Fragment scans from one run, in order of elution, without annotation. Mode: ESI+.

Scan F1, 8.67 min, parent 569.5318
[113.078, 5]
[117.035, 7]
[123.116, 3]
[131.090, 2]
[132.090, 3]
[161.095, 3]
[317.252, 7]
[318.261, 3]
[551.524, 4]
[552.520, 4]
[569.531, 100]

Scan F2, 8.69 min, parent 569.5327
[113.081, 3]
[117.038, 5]
[127.091, 4]
[135.085, 3]
[317.250, 5]
[331.301, 4]
[509.304, 3]
[551.522, 5]
[569.531, 100]

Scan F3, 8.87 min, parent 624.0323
[331.948, 2]
[393.969, 6]
[395.976, 3]
[415.969, 4]
[455.986, 3]
[475.993, 3]
[477.989, 7]
[540.007, 10]
[558.007, 3]
[559.020, 2]
[621.965, 4]
[622.029, 100]

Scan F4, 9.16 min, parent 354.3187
[97.046, 10]
[113.078, 6]
[131.093, 5]
[147.082, 7]
[233.195, 6]
[251.268, 6]
[295.281, 11]
[313.293, 48]
[314.289, 10]
[331.302, 100]
[332.304, 27]
[349.316, 21]
[354.319, 27]

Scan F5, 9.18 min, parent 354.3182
[97.047, 6]
[99.065, 14]
[101.041, 8]
[111.062, 11]
[113.080, 9]
[147.083, 5]
[253.296, 5]
[295.283, 14]
[296.287, 10]
[311.271, 6]
[313.294, 43]
[314.297, 8]
[315.295, 6]
[331.304, 100]
[332.305, 33]
[333.303, 9]
[349.308, 9]
[350.314, 7]
[354.317, 40]

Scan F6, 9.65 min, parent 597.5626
[113.076, 7]
[117.036, 8]
[131.088, 5]
[346.280, 7]
[597.565, 100]

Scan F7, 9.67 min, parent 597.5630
[99.063, 4]
[109.105, 7]
[113.079, 5]
[117.039, 10]
[123.118, 5]
[135.085, 8]
[295.285, 9]
[327.269, 5]
[331.300, 9]
[345.281, 15]
[579.550, 5]
[597.562, 100]

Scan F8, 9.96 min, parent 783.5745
[189.162, 7]
[281.171, 8]
[301.145, 6]
[393.297, 100]
[394.300, 42]
[395.304, 5]
[413.266, 44]
[414.267, 16]
[415.269, 7]

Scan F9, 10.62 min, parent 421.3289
[149.025, 14]
[150.028, 2]
[167.033, 2]
[419.315, 2]
[421.330, 100]

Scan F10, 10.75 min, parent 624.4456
[274.931, 3]
[369.147, 2]
[413.978, 2]
[415.971, 2]
[477.992, 3]
[495.292, 9]
[496.292, 3]
[558.020, 3]
[621.435, 100]
[621.581, 2]
[622.028, 15]
[622.440, 82]
[624.445, 7]

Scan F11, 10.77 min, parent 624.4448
[204.976, 2]
[393.971, 3]
[414.986, 3]
[477.985, 3]
[495.299, 5]
[496.299, 5]
[540.002, 3]
[620.389, 2]
[621.434, 100]
[622.030, 26]
[622.328, 2]
[622.437, 82]
[624.443, 5]

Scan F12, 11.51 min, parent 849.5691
[226.950, 6]
[509.308, 7]
[723.427, 3]
[849.569, 100]

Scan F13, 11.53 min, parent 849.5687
[215.129, 3]
[509.305, 3]
[510.305, 3]
[849.571, 100]

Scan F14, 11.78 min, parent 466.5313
[183.213, 29]
[266.192, 21]
[287.176, 65]
[376.161, 34]
[447.396, 24]
[464.201, 31]
[466.529, 100]

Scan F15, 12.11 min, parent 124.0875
[123.092, 25]
[124.088, 100]

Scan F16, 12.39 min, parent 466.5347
[464.213, 33]
[466.537, 100]

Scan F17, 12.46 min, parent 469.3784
[172.097, 8]
[226.103, 5]
[228.123, 5]
[254.098, 15]
[255.101, 8]
[287.177, 7]
[466.537, 12]
[467.535, 18]
[469.378, 100]

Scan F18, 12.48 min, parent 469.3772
[173.098, 7]
[240.081, 4]
[254.101, 8]
[287.175, 8]
[466.530, 9]
[467.542, 13]
[469.378, 100]

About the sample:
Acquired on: maXis
Sample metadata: run type: blank
Dataset: Cyanobacteria Plate 32 33 34
